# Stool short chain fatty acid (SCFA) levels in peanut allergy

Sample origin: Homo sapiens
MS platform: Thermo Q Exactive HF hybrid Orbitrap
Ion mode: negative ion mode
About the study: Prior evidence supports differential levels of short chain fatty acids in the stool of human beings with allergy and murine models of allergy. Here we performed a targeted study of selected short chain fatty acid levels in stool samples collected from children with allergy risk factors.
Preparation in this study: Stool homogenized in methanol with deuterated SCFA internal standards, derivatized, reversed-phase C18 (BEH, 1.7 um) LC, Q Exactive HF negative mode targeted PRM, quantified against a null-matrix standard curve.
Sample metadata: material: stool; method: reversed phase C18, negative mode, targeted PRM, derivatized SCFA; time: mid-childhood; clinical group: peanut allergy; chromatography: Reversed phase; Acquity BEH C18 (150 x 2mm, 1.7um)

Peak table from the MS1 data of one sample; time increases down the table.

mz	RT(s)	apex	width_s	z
384.8622	402	6.1e3	4	-
160.9142	402	1.5e4	13	-
249.0315	402	1.3e4	7	-
368.9189	402	7.4e3	3	-
238.0463	403	9.6e3	3	-
385.9385	403	7.4e3	10	-
307.9221	403	7.1e3	2	-
287.9053	403	6.6e3	12	-
430.9278	403	7.8e3	7	-
159.9641	403	6.4e3	6	-
301.1288	403	7.3e3	5	-
166.0134	403	6.3e3	5	-
267.9233	403	6.2e3	2	-
220.9232	403	6.1e3	6	-
417.9246	403	6.0e3	11	-
387.1480	403	8.1e3	15	-
231.0868	404	2.0e4	34	-
239.0920	404	6.4e3	5	-
384.8744	404	6.1e3	2	-
155.1429	404	9.2e3	32	-
217.1074	404	7.1e3	7	-
180.9288	405	1.0e4	10	-
172.8292	405	6.3e3	4	-
172.8669	405	8.0e3	3	-
355.1260	405	1.8e4	3	-
174.9973	405	1.2e4	3	-
187.0134	405	8.6e3	11	-
198.9218	405	7.7e3	16	-
411.8544	405	7.7e3	26	-
185.9151	405	6.3e3	4	-
154.0134	406	1.6e4	4	-
411.8931	406	8.4e3	29	-
279.9543	406	8.1e3	6	-
319.1043	406	1.3e4	3	-
233.9463	406	9.5e3	45	-
282.1284	406	1.2e4	5	-
462.8787	406	6.6e3	6	-
181.0167	406	6.2e3	2	-
318.9517	406	6.1e3	2	-
335.0995	407	8.4e3	2	-
295.8813	407	6.4e3	3	-
487.1692	407	9.9e3	2	-
365.1098	407	2.2e4	3	-
230.1109	408	1.1e4	8	-
301.1289	408	6.8e3	2	-
190.9464	408	6.5e3	9	-
189.0759	408	6.5e3	3	-
219.8448	408	6.1e3	2	-
235.8617	408	7.9e3	20	-
209.9182	408	7.6e3	3	-
165.0294	409	9.3e3	3	-
251.0896	409	8.3e3	6	-
315.8770	409	6.0e3	4	-
278.1142	410	2.1e4	2	-
235.9895	410	8.5e3	4	-
233.9174	410	8.1e3	3	-
238.8705	410	7.3e3	4	-
196.8938	410	8.2e3	4	-
444.8906	410	7.3e3	5	-
257.0848	410	7.3e3	4	-
254.9052	411	9.5e3	58	-
390.8740	411	8.7e3	39	-
259.1183	411	7.6e3	13	-
438.8735	411	1.3e4	33	-
362.8739	411	1.3e4	30	-
385.8794	411	1.2e4	19	-
176.8163	411	1.1e4	6	-
352.8729	411	9.5e3	10	-
337.8886	411	8.9e3	11	-
299.1132	411	8.2e3	4	-
384.8746	411	8.2e3	3	-
159.1015	411	8.0e3	31	-
240.9242	411	7.7e3	2	-
181.9309	411	8.5e3	47	-
298.1559	412	1.3e4	6	-
159.9807	412	9.7e3	2	-
462.8785	412	8.3e3	2	-
424.9111	412	8.1e3	10	-
319.8887	412	8.0e3	19	-
160.9141	412	1.7e4	3	-
389.0239	412	2.0e4	5	-
327.0842	412	1.8e4	3	-
463.8953	412	1.4e4	4	-
343.1579	412	1.2e4	7	-
193.0497	412	1.1e4	7	-
160.8915	412	9.4e3	27	-
276.1805	412	9.2e3	1	-
267.8475	413	2.5e4	2	-
188.1000	413	2.5e4	24	-
358.8605	413	1.4e4	67	-
345.9013	413	9.8e3	67	-
415.9848	413	2.8e4	2	-
482.1269	413	2.4e4	4	-
294.8846	413	1.6e4	122	-
369.9052	413	1.4e4	5	-
306.9963	413	1.1e4	3	-
317.0242	413	2.6e4	4	-
175.9676	413	2.3e4	9	-
200.9855	413	1.7e4	18	-
424.0185	413	1.5e4	4	-
